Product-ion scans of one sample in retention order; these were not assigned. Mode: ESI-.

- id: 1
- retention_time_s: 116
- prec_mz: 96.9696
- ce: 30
[78.959]=85
[96.969]=100

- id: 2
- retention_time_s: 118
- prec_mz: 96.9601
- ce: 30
[78.959]=27
[96.960]=100

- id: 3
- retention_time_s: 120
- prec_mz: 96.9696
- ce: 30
[78.959]=92
[96.969]=100

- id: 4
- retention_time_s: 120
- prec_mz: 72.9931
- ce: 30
[44.998]=19
[72.993]=100

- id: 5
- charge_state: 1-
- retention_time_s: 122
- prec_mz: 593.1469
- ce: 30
[218.998]=42
[221.016]=33
[226.959]=12
[265.004]=100
[323.061]=15
[338.074]=7
[367.051]=12
[384.078]=98
[384.139]=8
[430.214]=8

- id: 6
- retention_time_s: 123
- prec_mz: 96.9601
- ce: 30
[78.959]=30
[96.960]=100

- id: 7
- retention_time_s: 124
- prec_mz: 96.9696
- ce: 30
[78.959]=97
[96.969]=100

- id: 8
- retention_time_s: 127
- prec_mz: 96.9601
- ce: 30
[78.959]=29
[96.960]=100

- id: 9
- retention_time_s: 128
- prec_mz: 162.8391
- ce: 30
[59.014]=1
[73.029]=1
[74.033]=1
[91.055]=1
[119.050]=1
[162.839]=100

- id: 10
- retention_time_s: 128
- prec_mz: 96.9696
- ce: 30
[78.959]=91
[96.970]=100

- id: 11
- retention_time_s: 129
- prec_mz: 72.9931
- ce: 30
[44.998]=14
[72.993]=100

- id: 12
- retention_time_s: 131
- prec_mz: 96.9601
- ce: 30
[78.959]=29
[96.960]=100

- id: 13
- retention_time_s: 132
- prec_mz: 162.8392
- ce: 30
[59.014]=1
[73.029]=1
[74.033]=1
[91.055]=1
[119.050]=1
[162.839]=100

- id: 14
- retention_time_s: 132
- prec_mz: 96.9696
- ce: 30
[78.959]=95
[96.970]=100

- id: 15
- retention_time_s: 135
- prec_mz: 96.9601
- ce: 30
[78.959]=31
[96.960]=100

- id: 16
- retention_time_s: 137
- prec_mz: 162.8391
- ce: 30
[59.014]=1
[73.030]=1
[74.033]=1
[91.055]=1
[119.050]=1
[162.839]=100

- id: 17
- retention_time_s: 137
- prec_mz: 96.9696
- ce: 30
[78.959]=86
[96.970]=100

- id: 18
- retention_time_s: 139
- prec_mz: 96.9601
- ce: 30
[78.959]=31
[96.960]=100

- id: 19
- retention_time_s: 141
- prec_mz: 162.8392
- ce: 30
[59.014]=1
[73.030]=1
[74.033]=1
[91.055]=1
[162.839]=100

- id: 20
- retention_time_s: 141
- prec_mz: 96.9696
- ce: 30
[78.959]=92
[96.970]=100

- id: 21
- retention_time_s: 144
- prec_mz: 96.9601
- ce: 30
[78.959]=33
[96.960]=100

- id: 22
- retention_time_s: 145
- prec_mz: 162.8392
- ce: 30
[59.014]=1
[73.030]=1
[74.033]=1
[91.055]=1
[119.050]=1
[162.839]=100

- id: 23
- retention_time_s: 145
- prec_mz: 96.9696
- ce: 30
[78.959]=93
[96.970]=100

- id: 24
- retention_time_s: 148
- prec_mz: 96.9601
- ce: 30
[78.959]=34
[96.960]=100

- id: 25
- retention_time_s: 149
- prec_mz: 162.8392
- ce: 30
[59.014]=1
[73.029]=1
[74.033]=1
[91.055]=1
[162.839]=100

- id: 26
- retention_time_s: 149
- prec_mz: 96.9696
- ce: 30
[78.959]=93
[96.970]=100

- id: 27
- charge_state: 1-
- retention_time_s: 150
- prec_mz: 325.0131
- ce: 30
[113.097]=2
[169.991]=6
[178.921]=2
[237.033]=18
[280.983]=3
[281.023]=100
[290.351]=2
[304.215]=2

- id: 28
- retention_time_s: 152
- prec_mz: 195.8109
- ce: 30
[160.842]=97
[195.811]=100

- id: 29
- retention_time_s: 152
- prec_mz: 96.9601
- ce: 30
[78.959]=33
[96.960]=100

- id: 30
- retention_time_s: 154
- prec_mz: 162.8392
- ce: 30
[59.014]=1
[73.029]=1
[74.033]=1
[91.055]=1
[162.839]=100

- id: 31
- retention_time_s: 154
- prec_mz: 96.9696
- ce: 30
[78.959]=94
[96.970]=100

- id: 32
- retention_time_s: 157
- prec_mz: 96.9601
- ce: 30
[78.959]=35
[96.960]=100

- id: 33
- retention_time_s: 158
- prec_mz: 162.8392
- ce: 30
[59.014]=1
[73.029]=1
[74.033]=1
[91.055]=1
[119.050]=1
[162.839]=100

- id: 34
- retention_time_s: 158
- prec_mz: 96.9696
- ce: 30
[78.959]=98
[96.970]=100

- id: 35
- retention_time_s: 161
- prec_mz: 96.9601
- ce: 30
[78.959]=38
[96.960]=100

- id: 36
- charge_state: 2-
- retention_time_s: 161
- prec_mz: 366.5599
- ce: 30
[78.959]=54
[160.643]=15
[195.045]=37
[233.011]=100
[260.058]=21
[325.106]=65
[328.044]=25
[346.055]=24
[366.561]=22
[387.063]=15

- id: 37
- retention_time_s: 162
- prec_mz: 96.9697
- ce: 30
[78.959]=87
[96.969]=100

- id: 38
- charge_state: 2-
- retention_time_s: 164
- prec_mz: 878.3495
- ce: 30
[710.275]=27
[728.286]=100
[822.340]=51
[822.841]=35
[854.336]=83
[854.838]=62
[869.851]=29
[916.390]=62
[980.390]=90
[981.394]=35

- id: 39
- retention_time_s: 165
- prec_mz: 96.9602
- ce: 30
[78.959]=37
[96.960]=100

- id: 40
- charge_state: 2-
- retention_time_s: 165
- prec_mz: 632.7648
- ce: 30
[170.058]=12
[241.131]=18
[257.127]=20
[258.108]=17
[369.190]=76
[370.191]=10
[390.142]=10
[466.206]=11
[523.179]=100
[524.189]=16

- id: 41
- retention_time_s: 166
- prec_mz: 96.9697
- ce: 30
[78.959]=84
[96.970]=100

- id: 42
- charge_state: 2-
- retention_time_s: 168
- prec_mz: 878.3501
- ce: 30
[710.275]=31
[728.286]=100
[822.339]=46
[822.839]=35
[854.339]=95
[854.838]=73
[869.843]=32
[916.394]=49
[980.390]=81
[981.393]=32

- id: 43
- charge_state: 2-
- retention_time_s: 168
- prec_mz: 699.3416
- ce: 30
[267.146]=10
[268.057]=5
[285.157]=9
[341.157]=20
[357.177]=7
[414.200]=6
[677.323]=5
[681.335]=11
[699.344]=100
[1076.409]=6

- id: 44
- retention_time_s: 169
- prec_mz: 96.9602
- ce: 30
[78.959]=42
[96.960]=100

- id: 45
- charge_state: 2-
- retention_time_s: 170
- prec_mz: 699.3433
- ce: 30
[185.057]=3
[341.158]=22
[356.195]=6
[357.178]=9
[414.198]=5
[529.240]=4
[582.290]=5
[681.334]=14
[682.321]=3
[699.344]=100

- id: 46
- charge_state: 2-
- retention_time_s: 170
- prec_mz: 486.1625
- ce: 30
[127.052]=27
[128.036]=100
[145.062]=41
[238.084]=47
[384.151]=90
[452.181]=39
[863.353]=41
[875.348]=44
[893.369]=100
[894.366]=40

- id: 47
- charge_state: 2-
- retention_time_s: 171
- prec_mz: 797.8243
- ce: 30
[452.143]=100
[453.146]=15
[482.153]=18
[758.808]=20
[759.309]=17
[773.813]=21
[1065.473]=63
[1066.474]=25
[1095.483]=33
[1096.485]=14

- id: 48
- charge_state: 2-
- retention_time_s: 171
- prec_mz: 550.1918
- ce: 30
[128.035]=41
[238.084]=41
[512.211]=91
[513.211]=28
[641.256]=43
[991.413]=43
[1003.417]=38
[1004.421]=25
[1021.423]=100
[1022.419]=46

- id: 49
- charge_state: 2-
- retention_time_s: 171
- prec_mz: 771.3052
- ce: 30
[596.232]=20
[694.245]=100
[695.246]=21
[718.274]=81
[718.772]=36
[724.290]=29
[738.269]=29
[740.287]=24
[742.301]=88
[743.305]=17

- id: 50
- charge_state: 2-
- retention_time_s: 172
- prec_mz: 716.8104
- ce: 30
[186.089]=35
[314.147]=62
[529.217]=13
[541.715]=9
[550.227]=100
[550.728]=53
[707.805]=9
[716.810]=10
[1101.461]=61
[1102.462]=27

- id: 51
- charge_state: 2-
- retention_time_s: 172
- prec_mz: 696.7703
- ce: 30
[153.031]=10
[250.047]=19
[268.058]=6
[283.141]=14
[393.191]=11
[411.200]=56
[412.195]=9
[677.254]=100
[678.256]=30
[695.269]=9

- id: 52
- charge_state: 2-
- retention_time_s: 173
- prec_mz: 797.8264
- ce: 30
[314.147]=30
[452.143]=74
[550.227]=82
[550.727]=35
[753.341]=100
[1065.472]=45
[1066.469]=18
[1095.489]=20
[1101.460]=56
[1102.461]=22

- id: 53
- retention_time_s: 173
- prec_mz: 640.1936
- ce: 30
[78.959]=100
[96.970]=34
[127.051]=3
[128.035]=6
[173.094]=2
[242.115]=2
[355.162]=11
[412.182]=4
[414.208]=2

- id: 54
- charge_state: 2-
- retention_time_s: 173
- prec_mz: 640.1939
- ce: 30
[355.161]=42
[1041.419]=51
[1042.419]=33
[1059.425]=64
[1060.425]=36
[1085.439]=44
[1086.437]=39
[1103.449]=100
[1104.456]=61
[1201.428]=39

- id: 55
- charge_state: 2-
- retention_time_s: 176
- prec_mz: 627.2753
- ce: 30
[270.146]=4
[327.168]=4
[416.194]=7
[438.199]=15
[455.226]=7
[535.216]=100
[536.219]=4
[553.226]=3
[609.264]=49
[627.275]=30

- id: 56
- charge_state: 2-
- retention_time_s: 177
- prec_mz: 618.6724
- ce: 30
[225.052]=81
[798.327]=39
[816.334]=40
[914.332]=48
[1042.397]=100
[1043.394]=72
[1060.408]=91
[1061.411]=39
[1140.378]=35
[1158.383]=67

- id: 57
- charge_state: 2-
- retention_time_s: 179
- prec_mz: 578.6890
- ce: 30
[126.020]=22
[128.035]=100
[145.062]=17
[146.046]=20
[225.052]=82
[450.198]=54
[798.329]=17
[799.319]=19
[816.339]=42
[1060.406]=22

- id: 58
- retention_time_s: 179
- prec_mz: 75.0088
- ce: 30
[47.014]=1
[72.993]=2
[75.009]=100

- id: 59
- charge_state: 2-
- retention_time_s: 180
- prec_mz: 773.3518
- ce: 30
[201.136]=26
[550.245]=26
[550.748]=14
[563.235]=15
[585.763]=38
[586.260]=15
[663.274]=100
[663.774]=68
[764.346]=42
[764.844]=30

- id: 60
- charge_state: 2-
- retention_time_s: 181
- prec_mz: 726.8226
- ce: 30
[539.249]=30
[560.757]=46
[561.258]=25
[589.268]=16
[611.779]=17
[654.794]=17
[702.814]=21
[711.816]=100
[712.317]=59
[1122.519]=16

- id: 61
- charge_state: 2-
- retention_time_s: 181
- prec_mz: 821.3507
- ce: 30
[153.030]=17
[170.057]=42
[670.802]=37
[685.813]=21
[702.802]=100
[703.305]=61
[708.799]=39
[709.306]=25
[717.808]=78
[718.309]=55

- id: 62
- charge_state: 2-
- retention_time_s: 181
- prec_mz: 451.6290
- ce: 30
[96.970]=100
[116.072]=15
[128.036]=21
[227.104]=14
[663.225]=5
[681.238]=7
[725.263]=7
[742.286]=5
[789.261]=10
[806.289]=6

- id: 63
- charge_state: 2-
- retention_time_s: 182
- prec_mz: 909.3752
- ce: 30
[323.136]=27
[862.367]=11
[877.376]=71
[877.875]=59
[894.370]=11
[900.372]=12
[900.870]=12
[902.361]=11
[909.370]=100
[1255.538]=14

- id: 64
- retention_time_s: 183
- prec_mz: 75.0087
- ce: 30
[47.014]=1
[72.993]=2
[75.009]=100

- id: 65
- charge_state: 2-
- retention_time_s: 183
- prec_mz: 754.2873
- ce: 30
[264.098]=42
[323.137]=81
[506.226]=93
[524.231]=31
[685.289]=60
[685.786]=48
[700.294]=49
[736.370]=48
[754.283]=100
[945.360]=44

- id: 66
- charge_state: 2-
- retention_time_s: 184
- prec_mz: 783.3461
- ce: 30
[541.263]=14
[581.761]=14
[617.279]=55
[617.778]=26
[645.791]=16
[668.301]=16
[668.804]=12
[711.316]=12
[768.341]=100
[768.841]=66

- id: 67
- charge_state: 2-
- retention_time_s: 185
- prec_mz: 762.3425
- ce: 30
[539.247]=14
[596.274]=52
[596.775]=23
[610.284]=32
[624.785]=17
[647.296]=20
[738.330]=14
[738.829]=16
[747.336]=100
[747.836]=66

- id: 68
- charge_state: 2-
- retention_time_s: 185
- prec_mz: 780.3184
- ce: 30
[323.137]=17
[596.275]=29
[610.281]=19
[747.336]=100
[747.836]=53
[749.368]=25
[750.374]=17
[758.304]=64
[758.802]=52
[953.384]=16

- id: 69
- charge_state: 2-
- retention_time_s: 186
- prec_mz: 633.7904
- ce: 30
[258.110]=27
[533.756]=24
[539.249]=33
[560.755]=54
[561.257]=28
[596.270]=23
[610.285]=69
[624.786]=81
[625.286]=53
[633.791]=100

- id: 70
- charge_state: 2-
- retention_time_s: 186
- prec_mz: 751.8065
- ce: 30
[264.099]=15
[323.136]=32
[503.199]=19
[597.252]=31
[645.764]=18
[729.793]=100
[730.294]=73
[751.807]=45
[896.374]=26
[1007.406]=17

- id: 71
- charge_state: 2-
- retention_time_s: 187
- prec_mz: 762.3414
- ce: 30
[596.274]=19
[596.774]=38
[610.283]=26
[611.287]=17
[625.286]=16
[647.797]=17
[738.832]=16
[747.340]=15
[747.837]=100
[748.337]=48

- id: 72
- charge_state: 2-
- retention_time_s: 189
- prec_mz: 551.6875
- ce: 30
[128.035]=54
[172.109]=100
[227.104]=28
[707.250]=17
[725.263]=26
[771.252]=28
[789.260]=34
[942.403]=27
[1006.406]=47
[1007.409]=18

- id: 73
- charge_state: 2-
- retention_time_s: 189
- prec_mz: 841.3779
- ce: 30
[227.115]=10
[252.135]=11
[397.184]=20
[492.210]=12
[650.327]=53
[651.328]=12
[823.357]=10
[841.376]=43
[984.406]=100
[985.409]=42

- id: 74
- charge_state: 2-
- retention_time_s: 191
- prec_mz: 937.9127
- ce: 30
[508.252]=26
[538.263]=25
[595.246]=31
[625.258]=73
[907.904]=57
[908.401]=84
[908.896]=45
[922.908]=59
[923.405]=100
[923.901]=77

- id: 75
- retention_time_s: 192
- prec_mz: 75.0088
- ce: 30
[47.014]=1
[72.993]=2
[75.009]=100

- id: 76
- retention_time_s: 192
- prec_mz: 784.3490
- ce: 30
[96.970]=100
[180.991]=63
[195.006]=9
[346.056]=82
[393.178]=8
[408.012]=20
[437.087]=51
[508.205]=45
[517.053]=10
[766.337]=13

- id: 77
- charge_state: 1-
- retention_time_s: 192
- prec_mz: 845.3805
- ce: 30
[93.933]=5
[185.093]=3
[264.099]=6
[323.136]=3
[410.204]=17
[548.247]=2
[580.273]=4
[677.325]=9
[756.330]=2
[845.379]=100

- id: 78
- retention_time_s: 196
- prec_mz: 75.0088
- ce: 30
[47.014]=1
[72.993]=2
[75.009]=100

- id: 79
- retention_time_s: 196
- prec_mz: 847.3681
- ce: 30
[213.125]=15
[300.131]=26
[301.134]=10
[406.173]=17
[407.176]=11
[421.173]=100
[422.176]=76
[439.184]=12
[829.356]=49
[847.368]=33

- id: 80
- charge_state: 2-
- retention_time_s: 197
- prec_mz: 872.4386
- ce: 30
[201.136]=37
[266.115]=85
[591.782]=80
[592.283]=41
[725.343]=43
[835.420]=54
[835.920]=46
[1184.571]=100
[1185.572]=46
[1240.597]=44

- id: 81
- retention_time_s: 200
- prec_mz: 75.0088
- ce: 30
[47.014]=1
[72.993]=2
[75.009]=100

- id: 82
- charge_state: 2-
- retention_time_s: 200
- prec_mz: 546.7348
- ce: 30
[127.051]=37
[128.035]=34
[227.140]=43
[238.083]=100
[255.110]=32
[354.154]=36
[418.183]=49
[466.231]=43
[692.290]=60
[709.314]=41

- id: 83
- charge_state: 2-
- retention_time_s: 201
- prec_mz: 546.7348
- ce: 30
[127.051]=41
[128.035]=37
[227.140]=36
[238.083]=100
[255.110]=26
[354.155]=24
[418.183]=31
[466.230]=33
[692.291]=70
[709.315]=29

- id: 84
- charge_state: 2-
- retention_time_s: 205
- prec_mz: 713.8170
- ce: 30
[333.120]=41
[351.131]=80
[528.245]=35
[528.747]=18
[575.247]=15
[632.269]=21
[913.407]=100
[914.410]=39
[1265.545]=58
[1266.548]=38

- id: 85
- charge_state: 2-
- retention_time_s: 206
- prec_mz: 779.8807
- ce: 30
[266.114]=63
[283.141]=50
[591.782]=100
[592.283]=45
[619.794]=37
[620.294]=22
[1184.571]=81
[1185.572]=45
[1240.596]=49
[1241.598]=26

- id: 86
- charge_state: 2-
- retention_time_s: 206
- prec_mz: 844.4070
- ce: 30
[577.286]=65
[577.788]=32
[732.848]=69
[733.349]=48
[754.861]=100
[755.362]=69
[835.402]=27
[835.902]=21
[844.401]=21
[930.505]=19

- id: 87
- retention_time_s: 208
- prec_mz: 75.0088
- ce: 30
[72.993]=2
[75.009]=100

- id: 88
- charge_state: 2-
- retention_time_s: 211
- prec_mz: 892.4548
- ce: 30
[452.251]=17
[833.453]=30
[834.457]=13
[851.462]=67
[852.466]=29
[883.450]=28
[883.949]=29
[884.447]=15
[915.433]=100
[916.436]=44

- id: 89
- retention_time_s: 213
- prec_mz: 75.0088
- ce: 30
[47.014]=1
[72.993]=2
[75.009]=100

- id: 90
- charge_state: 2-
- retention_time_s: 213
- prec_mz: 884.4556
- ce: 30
[452.251]=17
[833.453]=32
[834.454]=11
[851.463]=66
[852.465]=21
[875.453]=32
[875.951]=32
[884.459]=22
[899.438]=100
[900.440]=32

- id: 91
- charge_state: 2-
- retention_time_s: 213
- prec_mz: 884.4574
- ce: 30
[452.251]=17
[833.452]=32
[834.453]=11
[851.464]=72
[852.465]=21
[875.452]=39
[875.950]=35
[884.463]=19
[899.438]=100
[900.441]=37

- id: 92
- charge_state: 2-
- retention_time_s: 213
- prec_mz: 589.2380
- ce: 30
[128.035]=100
[146.046]=33
[229.131]=34
[261.125]=34
[495.138]=39
[545.275]=23
[559.287]=32
[567.350]=42
[1063.493]=29
[1081.507]=45

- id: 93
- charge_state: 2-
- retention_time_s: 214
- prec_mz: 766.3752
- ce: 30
[186.088]=71
[523.752]=12
[664.317]=16
[693.857]=22
[694.360]=12
[766.376]=100
[1201.628]=24
[1202.616]=15
[1418.731]=29
[1419.730]=17

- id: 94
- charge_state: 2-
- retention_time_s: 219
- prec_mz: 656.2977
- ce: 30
[227.104]=33
[552.269]=24
[552.768]=16
[633.295]=21
[633.797]=18
[639.316]=18
[973.502]=18
[1105.543]=100
[1106.547]=61
[1107.550]=22

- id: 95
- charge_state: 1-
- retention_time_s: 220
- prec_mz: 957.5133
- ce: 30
[128.035]=78
[176.936]=65
[260.988]=35
[724.332]=35
[726.311]=39
[927.421]=37
[939.435]=100

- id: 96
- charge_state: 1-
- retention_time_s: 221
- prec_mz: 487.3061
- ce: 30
[52.064]=9
[127.052]=16
[128.036]=24
[180.103]=15
[208.237]=9
[241.120]=15
[244.061]=16
[451.330]=34
[452.207]=13
[487.310]=100

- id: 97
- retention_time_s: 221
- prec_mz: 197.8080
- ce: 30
[160.842]=29
[162.839]=73
[197.808]=100

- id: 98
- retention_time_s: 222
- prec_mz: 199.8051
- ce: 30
[85.066]=4
[128.071]=2
[131.071]=90
[132.075]=8
[156.104]=8
[162.839]=56
[164.836]=47
[199.805]=100

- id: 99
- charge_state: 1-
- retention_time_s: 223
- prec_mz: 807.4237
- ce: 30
[89.025]=64
[128.035]=54
[226.926]=34
[226.954]=100
[636.723]=38
[715.025]=33
[771.335]=78
[772.424]=93

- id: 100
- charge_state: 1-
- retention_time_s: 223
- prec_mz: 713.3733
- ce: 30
[128.035]=6
[324.193]=8
[534.294]=14
[535.296]=18
[551.324]=13
[552.322]=14
[576.322]=10
[593.331]=51
[594.334]=100
[624.348]=8

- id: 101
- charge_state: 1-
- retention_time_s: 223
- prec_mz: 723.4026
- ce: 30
[86.995]=21
[128.035]=30
[364.112]=27
[367.430]=24
[379.419]=31
[389.284]=27
[604.303]=31
[614.396]=29
[705.319]=100

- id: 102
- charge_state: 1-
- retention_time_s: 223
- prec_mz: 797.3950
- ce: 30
[114.056]=35
[128.035]=54
[135.118]=24
[635.325]=39
[707.353]=58
[797.390]=100

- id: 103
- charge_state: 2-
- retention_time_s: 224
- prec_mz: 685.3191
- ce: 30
[227.140]=100
[228.143]=10
[324.156]=21
[526.314]=15
[570.304]=24
[602.271]=10
[631.309]=8
[649.320]=19
[1205.556]=7
[1235.558]=7

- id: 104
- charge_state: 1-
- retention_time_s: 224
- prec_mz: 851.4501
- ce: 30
[89.025]=100
[121.854]=45
[128.035]=81
[226.953]=57
[412.104]=40
[688.417]=92
[689.413]=54
[761.460]=51
[791.337]=45
[821.490]=58

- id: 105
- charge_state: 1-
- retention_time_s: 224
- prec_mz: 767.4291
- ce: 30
[96.010]=55
[128.035]=96
[226.946]=100
[413.484]=57
[626.294]=61
[646.425]=61
[686.055]=67
[741.891]=63

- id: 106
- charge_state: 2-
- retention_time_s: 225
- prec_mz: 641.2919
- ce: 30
[221.067]=4
[552.268]=100
[552.770]=49
[553.274]=4
[597.332]=5
[623.299]=4
[973.501]=75
[974.504]=34
[1237.584]=27
[1238.592]=14

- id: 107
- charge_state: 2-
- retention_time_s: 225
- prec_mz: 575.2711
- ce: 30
[161.045]=11
[371.135]=11
[471.243]=25
[527.227]=32
[552.268]=21
[811.448]=15
[943.491]=100
[944.495]=44
[1105.547]=18
[1106.546]=11

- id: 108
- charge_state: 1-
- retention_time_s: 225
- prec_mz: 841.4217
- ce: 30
[128.035]=100
[171.929]=49
[374.810]=47
[795.346]=67
[823.412]=76

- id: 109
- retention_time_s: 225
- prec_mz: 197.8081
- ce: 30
[160.842]=26
[162.839]=73
[197.808]=100

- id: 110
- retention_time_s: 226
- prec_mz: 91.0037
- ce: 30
[44.998]=100

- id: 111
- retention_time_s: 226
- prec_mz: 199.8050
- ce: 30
[125.873]=2
[131.072]=1
[156.103]=5
[162.839]=52
[164.836]=49
[199.805]=100

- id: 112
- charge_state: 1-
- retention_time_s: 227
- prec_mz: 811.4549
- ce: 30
[128.036]=3
[209.130]=4
[242.115]=9
[394.248]=3
[438.235]=10
[583.251]=3
[650.388]=9
[692.399]=100
[693.401]=6
[722.410]=8

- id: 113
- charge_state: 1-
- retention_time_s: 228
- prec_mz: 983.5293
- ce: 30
[226.939]=100
[245.127]=38
[407.542]=40

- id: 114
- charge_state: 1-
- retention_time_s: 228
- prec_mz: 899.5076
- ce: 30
[151.922]=86
[324.157]=98
[881.428]=100

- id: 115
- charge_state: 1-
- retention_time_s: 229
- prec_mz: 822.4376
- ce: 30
[128.035]=9
[213.124]=5
[239.068]=6
[579.350]=15
[580.354]=41
[581.357]=66
[582.359]=29
[803.423]=14
[804.423]=11
[822.434]=100

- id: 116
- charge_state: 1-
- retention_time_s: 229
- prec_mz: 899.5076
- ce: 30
[227.139]=100
[239.012]=42
[324.156]=73
[471.227]=53
[649.318]=77

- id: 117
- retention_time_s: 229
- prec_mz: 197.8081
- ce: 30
[160.842]=27
[162.839]=72
[197.808]=100

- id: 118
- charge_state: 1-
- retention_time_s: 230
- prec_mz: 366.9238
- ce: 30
[125.873]=32
[160.842]=100

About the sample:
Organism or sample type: Lacticaseibacillus casei
Instrument: Thermo Orbitrap Exploris 120
Method: negative ion mode, reversed phase
Medium: MRS
Time: 2 hours
Dose: 1.5 mM
Treatment: hydrogen peroxide oxidative stress
Material: bacterial cells
Genotype: evolved strain
Dataset: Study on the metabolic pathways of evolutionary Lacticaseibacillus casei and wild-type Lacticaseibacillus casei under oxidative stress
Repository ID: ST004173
